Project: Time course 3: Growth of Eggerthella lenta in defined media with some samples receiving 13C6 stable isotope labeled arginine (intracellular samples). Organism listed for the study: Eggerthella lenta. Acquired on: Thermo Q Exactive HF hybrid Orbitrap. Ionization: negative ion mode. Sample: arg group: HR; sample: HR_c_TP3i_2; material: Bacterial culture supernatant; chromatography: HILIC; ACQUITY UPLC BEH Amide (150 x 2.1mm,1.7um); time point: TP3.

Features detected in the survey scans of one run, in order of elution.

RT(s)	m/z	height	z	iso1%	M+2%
451	284.842	1.6e4	-	-	-
451	234.872	1.6e4	-	-	-
451	209.919	1.5e4	-	-	-
451	330.900	1.4e4	-	-	-
452	229.901	4.8e4	-	-	-
452	98.941	1.3e4	-	-	-
452	100.916	7.3e4	-	-	-
452	196.903	3.4e4	-	-	-
452	134.924	2.0e4	-	-	-
452	375.879	1.9e4	-	-	-
452	299.919	1.7e4	-	-	-
452	185.911	1.4e4	-	-	-
452	232.945	1.4e4	-	-	-
452	317.881	1.3e4	-	-	-
453	115.943	1.5e5	-	-	-
453	100.952	1.2e5	-	-	-
453	285.909	1.1e5	-	-	-
453	132.868	6.8e4	-	-	-
453	116.951	6.6e4	-	-	-
453	258.916	6.0e4	-	-	-
453	164.957	5.3e4	-	-	-
453	102.949	3.5e4	-	-	-
453	133.051	2.7e4	-	-	-
453	240.871	2.5e4	-	-	-
453	242.873	1.4e4	-	-	-
453	182.897	1.3e4	-	-	-
454	195.906	1.2e5	1	9	-
454	102.957	5.4e4	-	-	-
454	353.896	3.7e4	-	-	-
454	119.947	2.9e4	-	-	-
455	326.904	4.5e4	-	-	-
455	272.883	3.5e4	-	-	-
455	328.904	2.4e4	-	-	-
455	264.935	1.9e4	-	-	-
455	208.935	1.6e4	-	-	-
455	197.963	1.5e4	-	-	-
455	172.958	7.9e4	-	-	-
455	218.964	4.0e4	-	-	-
455	238.932	2.2e4	-	-	-
455	371.901	2.0e4	-	-	-
455	254.927	1.4e4	-	-	-
456	129.976	1.4e5	-	-	-
456	332.922	2.0e4	-	-	-
456	252.904	1.7e4	-	-	-
457	115.945	1.2e5	-	-	-
457	100.953	7.0e4	-	-	-
457	144.957	5.9e4	-	-	-
457	396.892	1.7e4	-	-	-
457	316.042	5.2e4	-	-	-
457	248.054	4.9e4	-	-	-
457	384.029	2.4e4	-	-	-
457	452.017	2.0e4	-	-	-
457	520.004	1.8e4	-	-	-
457	333.938	1.5e4	-	-	-
458	115.923	1.4e5	-	-	-
458	100.935	7.4e4	-	-	-
458	129.019	5.4e4	-	-	-
458	189.889	1.4e4	-	-	-
458	723.967	1.3e4	-	-	-
458	116.273	1.3e4	-	-	-
459	113.007	1.5e5	-	-	-
459	100.952	1.1e5	-	-	-
459	144.955	7.6e4	-	-	-
459	112.981	6.2e4	-	-	-
459	73.030	5.3e4	-	-	-
459	128.062	2.4e4	-	-	-
459	132.030	2.2e4	-	-	-
459	128.038	1.9e4	-	-	-
459	119.023	1.8e4	-	-	-
460	792.861	9.4e4	-	-	-
460	690.880	6.4e4	-	-	-
460	657.388	1.9e4	-	-	-
460	691.381	1.9e4	-	-	-
461	656.886	1.8e5	1	19	-
461	724.874	1.4e5	1	14	-
461	115.926	6.4e4	-	-	-
461	758.868	6.1e4	-	-	-
461	860.849	4.8e4	-	-	-
461	100.938	4.3e4	-	-	-
461	144.930	4.0e4	-	-	-
461	826.855	4.0e4	-	-	-
461	894.843	2.2e4	-	-	-
461	759.369	2.0e4	-	-	-
461	725.374	1.9e4	2	107	-
461	164.035	1.6e4	-	-	-
461	130.051	1.6e5	-	-	-
461	215.997	1.5e5	-	-	-
461	115.945	1.3e5	-	-	-
461	115.899	1.2e5	-	-	-
461	100.953	9.6e4	-	-	-
461	100.916	8.7e4	-	-	-
461	172.007	8.3e4	-	-	-
461	118.023	7.8e4	-	-	-
461	188.056	7.5e4	1	15	-
461	115.916	7.3e4	-	-	-
461	100.930	4.7e4	-	-	-
461	146.046	4.3e4	-	-	-
461	622.892	3.8e4	-	-	-
461	793.362	1.6e4	-	-	-
462	114.056	5.7e4	-	-	-
462	198.994	4.9e4	-	-	-
462	260.994	2.4e4	-	-	-
462	287.956	2.0e4	-	-	-
462	84.991	1.4e4	-	-	-
463	181.072	5.2e4	-	-	-
463	376.058	3.7e4	-	-	-
463	330.052	3.0e4	-	-	-
463	184.059	2.4e4	-	-	-
463	289.957	2.4e4	-	-	-
463	130.937	2.3e4	-	-	-
463	179.056	2.2e4	-	-	-
463	332.068	2.2e4	-	-	-
463	378.074	2.1e4	-	-	-
463	225.062	1.7e4	-	-	-
463	283.958	1.7e4	-	-	-
463	184.890	1.5e4	-	-	-
463	158.046	1.4e4	-	-	-
463	286.957	1.3e4	-	-	-
464	374.042	1.7e4	-	-	-
464	90.987	4.7e4	-	-	-
464	478.849	1.4e4	-	-	-
464	536.885	1.4e4	-	-	-
465	119.035	5.1e4	-	-	-
465	462.879	3.4e4	-	-	-
465	306.919	2.5e4	-	-	-
465	342.873	2.1e4	-	-	-
465	410.862	2.0e4	-	-	-
465	137.036	2.0e4	-	-	-
465	468.898	1.8e4	-	-	-
465	262.002	1.6e4	-	-	-
465	322.914	1.6e4	-	-	-
465	442.895	1.5e4	-	-	-
465	147.947	1.5e4	-	-	-
465	201.958	1.4e4	-	-	-
466	394.891	1.3e5	1	10	17
466	174.926	1.1e5	1	15	-
466	171.932	6.3e4	-	-	-
466	320.891	3.3e4	-	-	-
466	530.866	1.8e4	-	-	-
466	374.907	1.7e4	-	-	-
466	401.926	1.7e4	-	-	-
466	254.927	1.7e4	-	-	-
466	400.910	1.7e4	-	-	-
466	384.862	1.3e4	-	-	-
466	116.058	1.3e4	-	-	-
466	326.904	1.1e5	1	7	-
466	132.868	7.9e4	-	-	-
466	333.938	2.5e4	-	-	-
466	100.938	2.2e4	-	-	-
466	98.907	1.8e4	-	-	-
466	146.998	1.5e4	-	-	-
466	259.987	1.5e4	-	-	-
467	184.916	6.0e4	-	-	-
467	134.865	5.8e4	-	-	-
467	102.957	4.9e4	-	-	-
467	136.863	2.4e4	-	-	-
467	68.014	1.7e4	-	-	-
467	316.875	1.6e4	-	-	-
467	146.932	1.5e4	-	-	-
467	128.038	1.5e4	-	-	-
467	103.040	1.4e4	-	-	-
467	264.935	1.4e4	-	-	-
468	258.916	8.3e4	-	-	-
468	197.963	5.8e4	-	-	-
468	128.009	1.4e4	-	-	-
468	85.004	1.3e4	-	-	-
468	272.883	1.3e4	-	-	-
469	104.954	1.8e4	-	-	-
469	116.996	1.3e4	-	-	-
469	115.927	3.4e4	-	-	-
469	113.009	2.2e4	-	-	-
470	115.944	9.4e4	-	-	-
470	175.018	7.6e4	-	-	-
470	219.992	4.6e4	-	-	-
470	236.953	1.6e4	-	-	-
470	265.951	1.5e4	-	-	-
470	128.062	1.4e4	-	-	-
471	148.044	2.4e4	-	-	-
471	259.996	2.2e4	-	-	-
471	101.981	1.3e4	-	-	-
472	90.987	5.8e4	-	-	-
472	144.891	4.4e4	-	-	-
472	100.915	4.1e4	-	-	-
472	116.905	3.2e4	-	-	-
472	100.930	1.5e4	-	-	-
473	144.917	2.2e4	-	-	-
473	146.933	1.7e4	-	-	-
473	232.945	1.5e4	-	-	-
474	200.859	3.3e4	-	-	-
474	328.904	3.3e4	-	-	-
474	174.887	1.7e4	-	-	-
475	98.939	1.4e5	1	5	-
475	100.916	4.2e4	-	-	-
475	121.944	2.3e4	-	-	-
475	61.998	2.0e4	-	-	-
475	118.924	8.2e4	-	-	-
475	239.903	2.6e4	-	-	-
475	189.932	1.4e4	-	-	-
475	375.878	1.4e4	-	-	-
476	117.919	1.4e5	-	-	-
476	163.897	1.4e5	-	-	-
476	192.929	6.6e4	-	-	-
476	312.836	6.0e4	1	25	-
476	165.894	4.4e4	-	-	-
476	260.916	2.9e4	-	-	-
476	178.903	2.0e4	-	-	-
476	137.892	1.9e4	-	-	-
476	164.898	1.8e4	-	-	-
476	472.834	1.5e4	-	-	-
476	237.871	1.5e4	-	-	-
477	115.943	8.0e4	-	-	-
477	199.969	3.0e4	-	-	-
477	148.919	1.7e4	-	-	-
477	115.916	3.1e4	-	-	-
477	207.931	2.7e4	-	-	-
478	116.933	1.8e4	-	-	-
480	229.901	5.3e4	-	-	-
480	335.891	4.6e4	-	-	-
480	180.900	3.7e4	-	-	-
480	136.910	1.7e4	-	-	-
480	183.934	1.7e4	-	-	-
480	197.890	1.5e4	-	-	-
480	215.869	2.1e4	-	-	-
480	121.905	1.5e4	-	-	-
481	274.891	1.4e4	-	-	-
481	349.868	1.3e4	-	-	-
482	233.971	2.8e4	-	-	-
482	132.900	2.5e4	-	-	-
482	196.903	1.7e4	-	-	-
482	154.966	1.5e5	-	-	-
482	195.906	5.8e4	1	11	-
482	115.916	3.6e4	-	-	-
482	238.870	1.3e4	-	-	-
483	136.892	1.3e5	-	-	-
483	116.072	1.3e5	-	-	-
483	177.903	1.2e5	-	-	-
483	223.909	1.1e5	-	-	-
483	201.906	8.1e4	-	-	-
483	273.891	7.5e4	-	-	-
483	160.936	7.1e4	-	-	-
483	135.895	5.1e4	-	-	-
483	161.914	4.9e4	-	-	-
483	100.953	4.8e4	-	-	-
483	119.908	4.6e4	-	-	-
483	102.949	4.1e4	-	-	-
483	285.909	3.3e4	-	-	-
483	199.851	3.1e4	-	-	-
483	192.911	2.3e4	-	-	-
483	159.939	2.2e4	-	-	-
483	225.897	1.7e4	-	-	-
483	234.872	1.4e4	-	-	-
484	216.854	4.4e4	-	-	-
484	194.924	2.9e4	-	-	-
484	212.911	2.5e4	-	-	-
484	252.904	2.4e4	-	-	-
484	224.909	2.1e4	-	-	-
484	240.871	1.7e4	-	-	-
484	386.842	1.7e4	-	-	-
484	189.921	1.3e4	-	-	-
485	155.866	1.3e4	-	-	-
486	188.933	2.7e4	-	-	-
486	265.851	2.1e4	-	-	-
486	367.907	1.8e4	-	-	-
486	167.837	1.5e4	-	-	-
487	129.976	2.0e5	-	-	-
487	115.898	7.2e4	-	-	-
487	90.988	5.6e4	-	-	-
487	100.915	4.1e4	-	-	-
487	207.919	3.8e4	-	-	-
487	144.892	3.7e4	-	-	-
487	115.917	3.2e4	-	-	-
487	214.880	3.1e4	-	-	-
487	192.900	2.8e4	-	-	-
487	256.846	2.7e4	-	-	-
487	408.824	2.1e4	-	-	-
487	112.963	2.0e4	-	-	-
487	325.863	1.9e4	-	-	-
487	275.880	1.9e4	-	-	-
487	100.938	1.8e4	-	-	-
487	191.932	1.7e4	-	-	-
487	170.871	1.5e4	-	-	-
487	226.909	1.4e4	-	-	-
487	182.897	1.4e4	-	-	-
487	403.879	1.3e4	-	-	-
487	144.918	1.3e4	-	-	-
487	196.877	1.3e4	-	-	-
488	255.822	2.5e4	-	-	-
488	121.944	2.4e4	-	-	-
488	169.834	1.9e4	-	-	-
488	264.882	1.9e4	-	-	-
488	243.899	1.6e4	-	-	-
488	115.943	5.5e4	-	-	-
488	294.831	3.2e4	-	-	-
488	196.895	2.7e4	-	-	-
488	153.869	2.5e4	-	-	-
488	257.819	1.8e4	-	-	-
488	267.848	1.6e4	-	-	-
488	187.861	1.6e4	-	-	-
488	159.887	1.4e4	-	-	-
488	332.870	1.4e4	-	-	-
488	262.912	1.3e4	-	-	-
489	213.880	1.4e5	-	-	-
489	215.877	4.6e4	-	-	-
489	315.834	2.0e4	-	-	-
490	147.000	1.8e4	-	-	-
490	229.874	1.6e4	-	-	-
490	114.934	1.1e5	-	-	-
490	231.999	8.6e4	-	-	-
490	115.899	5.3e4	-	-	-
490	100.953	4.0e4	-	-	-
490	165.023	2.0e4	-	-	-
490	101.941	1.9e4	-	-	-
491	238.010	7.4e4	-	-	-
491	272.995	2.3e4	-	-	-
491	63.993	1.4e4	-	-	-
491	245.921	1.4e4	-	-	-
492	327.079	1.7e5	1	9	-
492	259.979	1.6e5	1	20	-
492	72.009	1.4e5	-	-	-
492	304.985	1.4e5	1	18	-
492	240.021	1.4e5	-	-	-
492	173.986	1.3e5	-	-	-
492	409.079	1.2e5	-	-	-
492	186.934	1.2e5	-	-	-
492	105.019	1.2e5	-	-	-
492	378.038	1.0e5	-	-	-
492	68.996	9.6e4	-	-	-
492	203.937	9.1e4	-	-	-
492	119.048	8.0e4	-	-	-
492	256.985	7.8e4	-	-	-
492	189.940	6.8e4	-	-	-
492	410.087	6.1e4	-	-	-
492	478.075	6.0e4	-	-	-
492	149.045	5.1e4	-	-	-
492	322.013	4.5e4	-	-	-
492	178.007	4.5e4	-	-	-
492	260.977	4.4e4	-	-	-
492	291.936	4.3e4	-	-	-
492	147.030	4.2e4	-	-	-
492	292.017	4.2e4	-	-	-
492	325.998	4.2e4	-	-	-
492	249.942	4.2e4	-	-	-
492	304.053	3.8e4	-	-	-
492	431.061	3.6e4	-	-	-
492	198.979	3.4e4	-	-	-
492	293.176	3.4e4	-	-	-
492	190.889	3.3e4	-	-	-
492	305.998	3.3e4	-	-	-
492	288.025	3.0e4	-	-	-
492	216.028	3.0e4	-	-	-
492	178.110	2.7e4	-	-	-
492	275.065	2.7e4	-	-	-
492	156.976	2.5e4	-	-	-
492	156.984	2.4e4	-	-	-
492	181.093	2.4e4	-	-	-
492	256.086	2.4e4	-	-	-
492	412.088	2.4e4	-	-	-
492	332.032	2.2e4	-	-	-
492	271.016	2.2e4	-	-	-
492	212.973	2.1e4	-	-	-
492	287.936	2.0e4	-	-	-
492	84.009	1.9e4	-	-	-
492	187.098	1.9e4	-	-	-
492	165.019	1.8e4	-	-	-
492	218.976	1.7e4	-	-	-
492	499.049	1.6e4	-	-	-
492	212.019	1.6e4	-	-	-
492	212.989	1.6e4	-	-	-
492	200.093	1.5e4	-	-	-
492	391.871	1.4e4	-	-	-
492	473.009	1.4e4	-	-	-
492	172.978	1.3e4	-	-	-
492	64.774	1.3e4	-	-	-
492	129.936	1.6e5	-	-	-
492	254.026	1.6e5	-	-	-
492	176.010	1.1e5	-	-	-
492	185.947	1.1e5	-	-	-
492	157.931	7.9e4	-	-	-
492	405.022	7.5e4	-	-	-
492	291.030	7.4e4	-	-	-
492	142.944	6.5e4	-	-	-
492	201.973	5.9e4	-	-	-
492	94.981	5.3e4	-	-	-
492	395.066	5.3e4	-	-	-
492	288.937	3.8e4	-	-	-
492	207.947	3.8e4	-	-	-
492	131.071	3.4e4	-	-	-
492	188.888	3.1e4	-	-	-
492	178.018	2.9e4	-	-	-
492	228.070	2.8e4	-	-	-
492	214.039	2.3e4	-	-	-
492	546.062	2.2e4	-	-	-
492	145.051	2.2e4	-	-	-
492	186.888	2.1e4	-	-	-
492	184.890	2.0e4	-	-	-
492	335.039	2.0e4	-	-	-
492	85.947	2.0e4	-	-	-
492	267.953	1.9e4	-	-	-
492	128.929	1.9e4	-	-	-
492	173.922	1.9e4	-	-	-
